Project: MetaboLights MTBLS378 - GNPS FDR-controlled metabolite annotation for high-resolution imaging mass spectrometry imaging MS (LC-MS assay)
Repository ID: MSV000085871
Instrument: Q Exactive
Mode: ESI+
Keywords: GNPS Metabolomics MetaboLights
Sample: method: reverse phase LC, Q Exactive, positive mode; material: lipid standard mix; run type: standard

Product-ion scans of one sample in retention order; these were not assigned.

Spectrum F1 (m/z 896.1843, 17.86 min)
91.058=14; 149.045=13; 167.056=29; 184.074=100; 221.084=10; 225.044=5; 239.095=27; 240.097=6; 299.060=9; 536.969=6; 595.935=7; 596.935=21; 610.990=10; 669.953=5; 670.956=18; 684.014=7; 685.006=27; 773.079=9

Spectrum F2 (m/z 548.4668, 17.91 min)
85.102=4; 107.050=52; 149.060=100; 163.112=3; 167.070=51; 184.074=20; 201.011=3; 205.123=5; 215.124=4; 274.224=4; 334.340=4; 359.787=4; 419.352=57

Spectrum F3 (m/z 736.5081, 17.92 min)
184.074=100; 185.078=7; 264.269=59; 390.373=23; 488.350=53

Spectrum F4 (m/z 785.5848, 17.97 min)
85.077=10; 184.074=100; 185.077=15; 186.078=4; 785.590=5

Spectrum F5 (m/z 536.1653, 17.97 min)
149.045=9; 167.056=13; 184.074=2; 221.085=2; 223.064=6; 239.095=7; 281.051=15; 297.084=3; 299.062=100; 344.976=3; 359.029=10; 415.037=33; 503.108=23; 518.491=3; 519.138=3

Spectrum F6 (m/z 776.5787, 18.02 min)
58.066=23; 74.061=2; 76.076=100; 184.073=49; 185.077=3; 228.099=9; 355.070=2; 603.535=5; 605.540=4

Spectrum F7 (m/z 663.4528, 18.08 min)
118.146=3; 130.142=2; 169.936=2; 179.106=2; 184.074=51; 185.077=3; 247.089=3; 264.269=4; 495.270=21; 551.251=4; 551.329=78; 607.391=100; 663.455=40

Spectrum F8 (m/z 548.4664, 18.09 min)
76.998=2; 107.050=45; 149.060=100; 163.111=4; 167.070=46; 184.074=11; 205.124=5; 249.955=3; 349.707=2; 396.389=3; 419.352=55

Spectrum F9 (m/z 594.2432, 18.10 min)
138.825=6; 184.074=42; 221.087=8; 223.064=49; 225.044=19; 239.095=20; 256.264=19; 295.103=100; 297.083=6; 297.164=6; 313.114=11; 355.071=41; 371.100=57; 375.247=6; 429.089=7; 544.249=6; 549.886=6; 556.346=6

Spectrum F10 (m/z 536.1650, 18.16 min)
149.045=6; 167.056=12; 184.074=3; 221.084=4; 223.064=5; 239.095=6; 280.264=3; 281.052=14; 297.083=4; 299.062=100; 344.978=3; 359.029=12; 415.037=32; 503.108=26; 518.492=4; 519.143=4

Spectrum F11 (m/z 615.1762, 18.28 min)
184.073=28; 223.083=8; 240.097=8; 241.092=19; 242.093=7; 243.091=7; 301.060=16; 302.061=7; 303.058=10; 356.071=8; 357.068=56; 358.069=47; 359.066=100; 360.067=34; 361.065=33; 377.078=4; 419.036=4; 421.035=7

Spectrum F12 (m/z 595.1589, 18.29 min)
70.994=78; 184.074=46; 239.094=11; 301.060=8; 355.070=64; 356.073=45; 357.069=100; 446.327=7
